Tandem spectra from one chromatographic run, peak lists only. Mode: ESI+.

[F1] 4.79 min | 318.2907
# large (above 15% of base peak)
212.2345 273.2252 289.2172 256.2198 109.0989 213.2379 264.1642 255.2093 301.2169 243.2196 95.0843 281.2786
# small (below 15%)
151.1067 290.2174 310.6955 119.0818 123.1138 257.2660

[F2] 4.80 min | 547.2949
# large (above 15% of base peak)
228.1191 345.2053 237.0768 281.1039 226.1009 147.0530
# small (below 15%)
545.3365 87.0405 294.1088 110.0371 488.8198 529.1778 103.0738 225.0328 246.1421 385.0858 507.1907 288.1649

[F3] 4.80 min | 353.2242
# large (above 15% of base peak)
334.2085 335.2266 159.1192 351.2122 181.1269 287.2423 291.2370 171.1129 137.1376 158.1057 319.2315 351.2676 334.2401 167.1157 204.1080 273.2252 270.2584 245.1916

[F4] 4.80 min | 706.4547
# large (above 15% of base peak)
648.4608 704.4730 177.1114 237.0705 649.4652 385.0912 193.0487 133.0871 359.2224 361.1864 370.2617 281.1034 250.1282 287.1404 398.3195 360.2226 323.8468 218.0841

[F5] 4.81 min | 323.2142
# large (above 15% of base peak)
259.2059 173.1309 305.2119 260.2094 287.2025
# small (below 15%)
277.2156 241.1944 288.2161 321.2255 278.2211 109.1015 219.1345 145.1004 207.1366 174.1326 243.2122 237.1466 185.1310

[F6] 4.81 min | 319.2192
# large (above 15% of base peak)
273.2202 255.2096 301.2155 199.1468 302.2183 274.2242
# small (below 15%)
185.1303 193.1243 109.1003 123.1180 133.1040 191.1403 263.1649 212.2366 93.0742 159.1148 147.1184 173.1306

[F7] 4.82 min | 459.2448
# large (above 15% of base peak)
270.2412 343.1781 455.2451 237.1633 191.1593 133.0876 421.1571 439.2018 350.1955 253.1517 260.1447 263.1829 101.0107 441.2946 457.2051 420.2110 117.0936 435.0884

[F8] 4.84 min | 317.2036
# large (above 15% of base peak)
280.2621 271.2047 273.2194 250.2516 253.1930 243.2088 298.2787 299.2025 211.1465
# small (below 15%)
215.1430 301.2144 255.2085 149.0956 281.2659 200.1212 272.2110 262.2482 163.1128

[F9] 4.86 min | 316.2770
# large (above 15% of base peak)
280.2632 298.2712 281.2639
# small (below 15%)
271.2085 250.2570 278.2446 299.2761 215.1442 253.1949 197.1903 263.2361 282.2668 214.2157 299.2211 251.2525 241.1947 299.1984 123.1134

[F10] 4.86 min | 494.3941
# large (above 15% of base peak)
300.2886 256.2623 344.3086 388.3420 212.2330 345.3089 417.2765
# small (below 15%)
432.3574 476.3951 301.2947 133.0880 314.2699 305.1123 305.1506 410.4874 477.4113 226.2159 491.4835

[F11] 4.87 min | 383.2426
# large (above 15% of base peak)
324.2378 158.0431 293.2227
# small (below 15%)
322.2640 133.0835 229.1129 321.2957 95.0341 280.2200 323.2587 337.2451 325.2449 168.0778 228.2249 295.2371 187.1469 165.0879 344.2171

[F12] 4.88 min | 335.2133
# large (above 15% of base peak)
271.2077 289.2155 113.0959 307.2293 185.1316 253.1964 273.2223 317.2106
# small (below 15%)
197.1284 272.2072 175.1472 201.1660 203.1426 161.1338 318.2222 290.2140 243.2097 299.1994

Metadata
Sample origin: Homo sapiens
Acquired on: maXis
Preparation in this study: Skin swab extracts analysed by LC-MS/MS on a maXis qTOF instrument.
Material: skin swab extract
Study: skin swabs
Repository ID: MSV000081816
